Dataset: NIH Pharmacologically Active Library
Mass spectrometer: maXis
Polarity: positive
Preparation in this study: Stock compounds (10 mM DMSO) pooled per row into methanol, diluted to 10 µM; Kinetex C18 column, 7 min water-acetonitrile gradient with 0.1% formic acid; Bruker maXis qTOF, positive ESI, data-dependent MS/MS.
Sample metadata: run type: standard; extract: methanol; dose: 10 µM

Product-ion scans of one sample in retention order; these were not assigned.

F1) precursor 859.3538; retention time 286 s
>40% at m/z 164.9186 / 262.8876.
10-40% at m/z 53.0230 / 73.9563 / 101.0433 / 109.9169 / 131.1010 / 133.1049 / 142.9369 / 187.1367 / 264.8766 / 265.8053 / 358.2532 / 420.7906 / 562.1136 / 593.0640 / 660.0021 / 778.3304.

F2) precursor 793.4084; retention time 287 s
>40% at m/z 145.1029 / 241.1928 / 255.2126 / 281.2259 / 282.2253 / 299.2360 / 300.2390 / 379.1946.
10-40% at m/z 107.0885 / 133.1057 / 135.1181 / 157.1009 / 159.1132 / 161.1363 / 189.1263 / 197.1283 / 217.1577 / 380.1970.

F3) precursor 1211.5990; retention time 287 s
>40% at m/z 321.2167.
10-40% at m/z 149.1361 / 161.1347 / 171.1152 / 228.2140 / 260.0190 / 299.2367 / 322.2285 / 339.2294 / 340.2318 / 561.1165 / 573.1067 / 619.4560 / 859.3453.
<10% at m/z 215.1090 / 262.8824 / 419.1824 / 522.9692.

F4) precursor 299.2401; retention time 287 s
>40% at m/z 77.9893 / 91.0570 / 105.0705 / 121.0998 / 131.0843 / 133.0999 / 145.1023 / 146.1107 / 149.1366 / 159.1141 / 161.1282 / 199.1423 / 215.1789.
10-40% at m/z 143.0953 / 147.1165 / 197.1271 / 211.1599 / 237.1699.

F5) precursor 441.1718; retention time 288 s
>40% at m/z 133.1031 / 142.9375 / 149.1317.
10-40% at m/z 105.0727 / 107.0828 / 143.0761 / 145.1005 / 159.1103 / 186.2120 / 187.1393 / 197.1310 / 217.1717 / 223.1518 / 227.1327 / 228.1868 / 273.1365 / 281.2186 / 299.2284.

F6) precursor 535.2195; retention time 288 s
>40% at m/z 136.9214.
10-40% at m/z 115.9679 / 140.8753 / 140.9745 / 154.9339 / 177.9513 / 195.9284 / 337.1740 / 355.1899 / 357.1393 / 392.2048 / 433.9312 / 435.1532 / 453.1653 / 455.1487 / 471.1675 / 533.2875 / 533.3624.

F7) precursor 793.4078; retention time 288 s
>40% at m/z 255.2185 / 281.2261 / 299.2356 / 300.2354 / 379.1876.
10-40% at m/z 119.0856 / 121.0935 / 133.1071 / 143.0865 / 147.1157 / 159.0971 / 161.1333 / 186.1386 / 196.9577 / 241.1899 / 243.0822 / 299.2688 / 382.2003.

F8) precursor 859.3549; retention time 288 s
>40% at m/z 142.9382 / 164.9207 / 262.8859 / 264.8846.
10-40% at m/z 119.9953 / 129.0714 / 246.8734 / 259.7717 / 263.8726 / 281.2182 / 284.8714 / 339.2355 / 380.8436 / 393.0822 / 404.8254 / 441.1685 / 443.1717 / 542.1072.

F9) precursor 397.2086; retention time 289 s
>40% at m/z 105.0697 / 133.0996 / 145.0976 / 157.1014 / 239.1819.
10-40% at m/z 76.9942 / 107.0877 / 117.0679 / 136.1206 / 158.0995 / 159.1127 / 169.1007 / 171.1214 / 172.1294 / 187.1493 / 203.1452 / 281.2256 / 300.2365.

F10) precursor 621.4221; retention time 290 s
>40% at m/z 621.4144.
10-40% at m/z 471.9832.
<10% at m/z 138.0665 / 196.1960 / 215.1206 / 249.9697 / 253.9599 / 264.9330 / 331.6970 / 359.9994 / 377.8355 / 392.2423 / 408.8118 / 413.7766 / 487.3044 / 514.2394 / 538.7067 / 568.6205.

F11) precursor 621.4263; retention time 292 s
>40% at m/z 121.9699 / 217.9290 / 271.1566 / 299.3341 / 300.1370 / 318.1397 / 337.9645 / 361.0043 / 397.8157 / 415.9330 / 429.2928 / 441.1668 / 538.3644 / 540.4076 / 545.3524 / 554.8413 / 557.6672 / 563.8555.

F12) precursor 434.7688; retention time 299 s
>40% at m/z 176.1070.
10-40% at m/z 120.0421 / 164.0705 / 177.1092.
<10% at m/z 103.0774 / 106.0603 / 121.0463 / 165.0756 / 180.9898 / 220.1336.

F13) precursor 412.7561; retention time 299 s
>40% at m/z 164.0705 / 176.1066.
10-40% at m/z 177.1098.
<10% at m/z 120.0447 / 165.0728 / 220.1349.

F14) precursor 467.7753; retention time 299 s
>40% at m/z 176.1068.
10-40% at m/z 177.1076 / 220.1303.
<10% at m/z 49.9513 / 55.9582 / 89.8856 / 107.0561 / 117.9114 / 119.0732 / 138.9401 / 148.1116 / 151.0647 / 164.0731 / 176.0527 / 178.1197 / 435.2326 / 435.7372 / 465.2273.

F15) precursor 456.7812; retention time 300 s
>40% at m/z 176.1073.
10-40% at m/z 164.0700 / 177.1084.
<10% at m/z 105.0515 / 120.0463 / 151.0549 / 220.1301 / 230.9370 / 257.1383 / 315.1648 / 451.6927.

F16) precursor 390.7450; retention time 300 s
>40% at m/z 164.0707 / 176.1069.
10-40% at m/z 120.0435 / 177.1095.
<10% at m/z 165.0739 / 220.1328.

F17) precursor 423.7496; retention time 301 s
>40% at m/z 176.1065.
10-40% at m/z 164.0702 / 177.1100.
<10% at m/z 92.0518 / 120.0444 / 220.1315.

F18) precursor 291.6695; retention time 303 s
>40% at m/z 120.0445 / 176.1068.
10-40% at m/z 177.1094.
<10% at m/z 92.0492 / 121.0476 / 137.0475 / 164.0704.

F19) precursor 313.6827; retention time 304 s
>40% at m/z 120.0439 / 176.1066.
10-40% at m/z 164.0699 / 177.1094.
<10% at m/z 92.0493 / 106.0649 / 118.0673 / 121.0458 / 148.1174 / 165.0734 / 220.1335.

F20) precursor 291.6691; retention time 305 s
>40% at m/z 120.0420 / 176.1061.
10-40% at m/z 84.1001 / 112.8407 / 121.0463 / 148.1096 / 176.1400 / 177.1086 / 220.1292.
<10% at m/z 94.0675 / 103.0740 / 104.0482 / 144.1471 / 166.9285 / 169.9093 / 172.0355 / 193.8806 / 229.9129.

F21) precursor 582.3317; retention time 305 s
>40% at m/z 141.0479 / 177.1081 / 233.1017 / 253.8584 / 258.9641 / 290.0515 / 341.2255 / 376.6836 / 389.2009 / 390.2307 / 418.4823 / 429.9893 / 479.9163 / 520.7548 / 538.2772 / 547.6873 / 569.5654 / 580.7299.

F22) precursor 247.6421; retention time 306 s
>40% at m/z 120.0435 / 176.1062.
10-40% at m/z 105.0576 / 177.1113 / 220.1313.
<10% at m/z 105.0903 / 107.0870 / 120.0782 / 122.0425 / 127.0331 / 133.0538 / 137.0416 / 148.1098 / 149.1116 / 167.0545 / 194.9128 / 195.0963 / 210.9345.

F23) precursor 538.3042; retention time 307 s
>40% at m/z 165.8527 / 226.1798 / 229.0746 / 239.1510 / 240.9056 / 249.1144 / 251.1983 / 271.0420 / 281.9396 / 287.1502 / 325.9511 / 329.1173 / 331.2077 / 337.8512 / 338.8873 / 438.8332 / 476.1432 / 533.1359.

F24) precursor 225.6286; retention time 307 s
>40% at m/z 120.0438 / 137.0464 / 176.1053 / 177.1058.
10-40% at m/z 92.0488 / 93.0726 / 101.9485 / 104.0685 / 106.0647 / 119.0879 / 119.9190 / 120.0782 / 121.0463 / 126.9726 / 131.0825 / 172.1216 / 176.1478 / 177.1223.

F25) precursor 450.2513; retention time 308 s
>40% at m/z 450.2445.
10-40% at m/z 105.8549 / 133.0980 / 135.9837 / 169.0853 / 176.0978 / 196.1153 / 206.0663 / 257.1371 / 263.1544 / 268.9981 / 311.3255 / 326.9620 / 341.2256 / 342.8489 / 355.7000 / 409.1876.
<10% at m/z 111.0970.

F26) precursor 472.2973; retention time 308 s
>40% at m/z 176.1057.
10-40% at m/z 63.0925 / 133.0819 / 133.9789 / 153.8665 / 177.1144 / 192.8760 / 212.9863 / 217.0810 / 220.1221 / 276.1880 / 318.9466 / 331.0378 / 333.0252 / 337.8406 / 378.1740 / 395.9963 / 409.0938.

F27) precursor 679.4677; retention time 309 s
>40% at m/z 679.4639.
<10% at m/z 107.9683 / 167.0752 / 175.0639 / 197.1116 / 220.1415 / 252.0952 / 256.1628 / 397.0306 / 409.1541 / 417.3554 / 484.7071 / 501.1003 / 514.7769 / 545.3517 / 565.6678 / 616.3256 / 676.7402.

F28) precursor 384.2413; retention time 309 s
>40% at m/z 176.1067.
10-40% at m/z 157.0129 / 175.0124 / 177.1110 / 180.0979 / 220.1339 / 221.8694 / 225.0350 / 227.1239 / 233.2629 / 247.0331 / 306.0939 / 347.8792.
<10% at m/z 133.0888 / 204.8624 / 210.0857 / 279.1163 / 323.0867.

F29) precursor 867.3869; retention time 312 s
>40% at m/z 453.1652.
10-40% at m/z 437.1966 / 454.1671 / 455.1681 / 456.1835.
<10% at m/z 216.9781 / 277.1808 / 300.3508 / 300.9306 / 338.0963 / 382.4260 / 394.1601 / 402.3981 / 404.9053 / 433.7529 / 547.6031 / 679.3360 / 705.9657.

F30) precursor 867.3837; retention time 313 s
>40% at m/z 453.1667.
10-40% at m/z 454.1670 / 455.1656.
<10% at m/z 181.0659 / 238.1609 / 283.9953 / 306.9265 / 322.3712 / 341.0672 / 351.1086 / 353.7990 / 384.9836 / 415.2677 / 423.2144 / 434.5119 / 438.2038 / 452.7085 / 456.1665.

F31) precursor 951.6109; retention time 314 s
>40% at m/z 437.1898.
10-40% at m/z 438.1953 / 439.2029.
<10% at m/z 107.9662 / 145.8534 / 168.1083 / 235.1329 / 357.3117 / 391.1943 / 396.8320 / 437.1379 / 437.3127 / 444.9668 / 537.3874 / 579.7563 / 600.1271 / 700.6031 / 857.5892.

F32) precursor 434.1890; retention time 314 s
>40% at m/z 94.9401 / 98.9633 / 107.0878 / 119.0841 / 135.0824 / 138.0197 / 166.0399 / 238.0473 / 251.1638 / 257.0425 / 352.0528 / 372.2388.
10-40% at m/z 174.9479 / 197.1030 / 246.7295 / 303.1160 / 311.1180 / 407.4164.

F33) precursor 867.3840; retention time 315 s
>40% at m/z 437.1918 / 453.1653 / 454.1590.
10-40% at m/z 197.9704 / 267.9318 / 330.1259 / 401.3015 / 423.2108 / 453.0607 / 455.1530 / 456.1501 / 543.4016 / 597.2692 / 602.1824 / 618.7000 / 660.7849 / 789.7778 / 829.9789.

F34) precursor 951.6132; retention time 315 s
>40% at m/z 437.1885.
10-40% at m/z 192.0753 / 347.0261 / 395.0029 / 431.8902 / 436.3315 / 438.1858 / 438.1967 / 455.1984 / 537.3989 / 538.3915 / 590.7835 / 622.9947 / 631.0286 / 656.1423 / 682.8900 / 720.6594 / 753.7297.

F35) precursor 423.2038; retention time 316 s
>40% at m/z 423.2007.
10-40% at m/z 164.9927 / 167.0700 / 177.9753 / 187.0877 / 192.9478 / 195.0714 / 212.1417 / 232.1001 / 292.0753 / 298.2060 / 300.8998 / 313.8414 / 341.2513 / 348.9974 / 351.6909 / 361.7463 / 398.9324.

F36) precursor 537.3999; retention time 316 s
>40% at m/z 134.9875 / 153.1538 / 210.0885 / 236.8759 / 242.9830 / 253.8743 / 254.0932 / 258.8904 / 278.0499 / 301.1692 / 311.2938 / 322.0357 / 330.9653 / 365.1537 / 402.2029 / 422.9076 / 446.4883 / 502.2637.

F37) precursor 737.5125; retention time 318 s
>40% at m/z 737.5026.
10-40% at m/z 139.0199 / 144.0753 / 229.9460 / 308.9383 / 383.2133 / 384.2577 / 437.0963 / 437.1948 / 481.0155 / 624.1321.
<10% at m/z 185.9758 / 338.1037 / 349.0233 / 410.0239 / 418.7713 / 733.4526 / 734.2776.

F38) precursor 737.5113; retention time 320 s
>40% at m/z 284.0153 / 285.0527 / 301.0893 / 305.0045 / 316.0902 / 346.0436 / 348.0792 / 372.0489 / 382.1495 / 385.2529 / 390.0365 / 408.9885 / 437.1543 / 485.4297 / 504.9698 / 581.9242 / 709.6032 / 732.0620.

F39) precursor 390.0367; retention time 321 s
>40% at m/z 144.0783 / 194.9751 / 212.9863 / 231.0021.
10-40% at m/z 72.0972 / 91.0551 / 115.0569 / 117.0697 / 139.0187 / 140.0213 / 146.8694 / 149.0216 / 179.9747 / 195.9876 / 203.2015 / 213.0120 / 225.1750 / 263.9930.

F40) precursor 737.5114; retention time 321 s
>40% at m/z 737.5012.
10-40% at m/z 390.0058.
<10% at m/z 160.0222 / 212.9859 / 258.0421 / 273.0508 / 300.0679 / 322.1852 / 390.0147 / 390.0366 / 394.0334 / 410.0074 / 416.3794 / 456.7146 / 482.9988 / 489.2610 / 522.6316 / 544.0780.

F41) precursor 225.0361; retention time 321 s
>40% at m/z 115.0542 / 145.0659 / 157.0900 / 165.9918 / 209.1056 / 212.9917.
10-40% at m/z 61.0927 / 117.0570 / 143.0141 / 166.0757 / 180.0094 / 180.0281 / 183.0898 / 193.9884 / 195.9700 / 199.1142 / 210.1257 / 219.0940.

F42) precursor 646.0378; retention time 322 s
>40% at m/z 646.0317.
10-40% at m/z 100.1130 / 201.0884 / 220.9394 / 233.0774 / 247.0788 / 277.0849 / 279.9049 / 373.1881 / 387.1973 / 392.3212 / 406.9186 / 427.0598 / 437.1933 / 438.2180 / 537.0219 / 537.3705 / 583.0777.

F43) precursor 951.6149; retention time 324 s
>40% at m/z 437.1904.
10-40% at m/z 135.0060 / 343.0146 / 438.1823 / 439.1940 / 533.9590 / 537.3909 / 538.4019.
<10% at m/z 121.9195 / 205.7606 / 247.1550 / 261.1755 / 265.0108 / 353.3201 / 405.0779 / 423.1654 / 456.2007 / 578.8752.

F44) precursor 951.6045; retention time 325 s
>40% at m/z 437.1920 / 438.1967 / 537.3928.
10-40% at m/z 135.0014 / 303.1100 / 306.0068 / 318.7900 / 436.9259 / 437.3046 / 439.1879 / 439.2213 / 538.3989 / 539.3842 / 648.6992 / 650.2209 / 719.8309 / 743.7357 / 853.0553.

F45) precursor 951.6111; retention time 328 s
>40% at m/z 437.1893.
10-40% at m/z 135.0777 / 156.0989 / 251.7666 / 303.1272 / 388.0672 / 437.0548 / 437.0923 / 437.3003 / 438.1975 / 439.1996 / 521.1499 / 526.6166 / 537.3923 / 559.7705 / 572.2618 / 623.8339 / 724.7304.

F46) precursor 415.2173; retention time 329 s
>40% at m/z 133.0645.
10-40% at m/z 134.0646.
<10% at m/z 57.9907 / 101.0612 / 103.0558 / 105.0715 / 107.0849 / 113.0604 / 119.0856 / 123.0759 / 127.1274 / 194.9379 / 205.0503 / 221.0636 / 241.1157 / 277.0882 / 307.0695 / 335.1532.

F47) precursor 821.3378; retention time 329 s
>40% at m/z 437.1895 / 438.1925.
10-40% at m/z 435.1768.
<10% at m/z 134.0664 / 245.1171 / 303.1188 / 303.1445 / 305.1299 / 307.1707 / 323.4014 / 339.9875 / 357.8990 / 369.2267 / 393.2560 / 407.1247 / 407.1960 / 410.3142 / 663.5344.

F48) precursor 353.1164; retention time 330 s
>40% at m/z 120.0837 / 164.0701 / 178.0786 / 180.0827 / 192.0637 / 207.0676 / 220.1181.
10-40% at m/z 118.0657 / 126.0459 / 177.0690 / 182.0939 / 193.0653 / 210.0915 / 212.0665 / 221.9436 / 225.0801 / 234.0877 / 295.1120.

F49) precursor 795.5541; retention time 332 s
>40% at m/z 312.7528 / 319.8677 / 319.9638 / 332.9234 / 347.0629 / 388.0869 / 389.2366 / 393.1140 / 425.6790 / 426.0569 / 490.1337 / 503.8351 / 537.3726 / 548.0833 / 587.2858 / 617.3240 / 702.6967 / 754.7568.

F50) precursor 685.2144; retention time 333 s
>40% at m/z 354.0932 / 356.0943.
10-40% at m/z 91.0537 / 96.9913 / 201.0854 / 263.7229 / 298.0420 / 299.0418 / 302.1510 / 341.0565 / 355.1133 / 357.0901 / 357.1165 / 357.2105 / 372.1074 / 453.0859 / 490.8083 / 613.9365.

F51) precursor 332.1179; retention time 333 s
>40% at m/z 154.0153 / 276.0523.
10-40% at m/z 109.0672 / 120.0390 / 126.0057 / 131.0850 / 137.0558 / 141.0184 / 145.0542 / 155.0140 / 167.0469 / 168.0714 / 212.0733 / 213.0744 / 215.0243 / 247.0331 / 261.0180 / 273.1368.

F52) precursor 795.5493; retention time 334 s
>40% at m/z 795.5388.
10-40% at m/z 182.0933 / 209.1175 / 283.1476 / 357.1353 / 364.0060 / 375.0708 / 398.8570 / 417.9940 / 439.3007 / 451.1730 / 501.2518 / 528.4088 / 537.3865 / 556.7940 / 566.7476 / 704.0851 / 724.4630.

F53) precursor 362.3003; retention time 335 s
>40% at m/z 102.0895 / 103.1025 / 123.1159 / 161.0010 / 195.8814 / 283.2616 / 340.3221.
10-40% at m/z 95.0839 / 143.0883 / 160.0755 / 166.1608 / 206.8845 / 301.2939 / 302.2067 / 326.6565 / 334.8296 / 337.0732 / 341.3327.

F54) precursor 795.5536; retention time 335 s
>40% at m/z 129.9914 / 154.0939 / 162.9973 / 176.1112 / 247.1272 / 271.9542 / 280.1884 / 356.7897 / 377.9561 / 420.0479 / 422.2004 / 434.8406 / 463.9198 / 465.1166 / 514.8408 / 535.8934 / 547.1061 / 551.8463.

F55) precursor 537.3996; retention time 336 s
>40% at m/z 537.3950.
10-40% at m/z 133.0681 / 134.9389 / 150.0976 / 160.0048 / 176.8883 / 182.9618 / 205.0390 / 226.0782 / 256.9438 / 312.1442 / 322.8970 / 328.9767 / 354.0014 / 386.9037 / 473.8704 / 489.3145 / 533.6373.

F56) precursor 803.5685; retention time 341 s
>40% at m/z 537.3923.
10-40% at m/z 296.1990 / 319.1956 / 339.1920 / 346.1776 / 356.9099 / 372.8771 / 388.9189 / 390.3097 / 405.2466 / 408.1807 / 421.1243 / 421.1702 / 422.1552 / 423.0308 / 511.1124 / 538.3992 / 540.3967.

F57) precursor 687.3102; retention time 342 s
>40% at m/z 289.1520 / 421.1360.
10-40% at m/z 150.9230 / 157.0554 / 173.8127 / 177.0322 / 233.0907 / 245.0632 / 276.0590 / 276.1185 / 290.1516 / 291.1169 / 307.1513 / 308.1624 / 320.0743 / 366.1319 / 369.1391 / 422.1346.

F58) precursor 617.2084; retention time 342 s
>40% at m/z 353.1085 / 367.1263.
10-40% at m/z 165.0721 / 300.0393 / 302.0521 / 311.1100 / 336.0496 / 354.0677 / 354.1159 / 361.0546 / 368.1310 / 369.1331 / 377.0425 / 406.0804 / 409.0667 / 423.0795 / 427.0840 / 441.0972.

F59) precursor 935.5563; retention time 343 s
>40% at m/z 537.3922.
10-40% at m/z 538.3946 / 539.3950.
<10% at m/z 353.1127 / 367.1333 / 421.1359 / 537.2100 / 540.3968.

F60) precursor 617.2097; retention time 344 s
>40% at m/z 353.1110 / 367.1266 / 368.1284.
10-40% at m/z 308.0138 / 320.0659 / 321.0868 / 322.0424 / 354.1139 / 358.0610 / 367.0615 / 377.0408 / 395.0503 / 410.0678 / 423.0805 / 438.0999 / 441.0954 / 455.1160 / 473.1260.
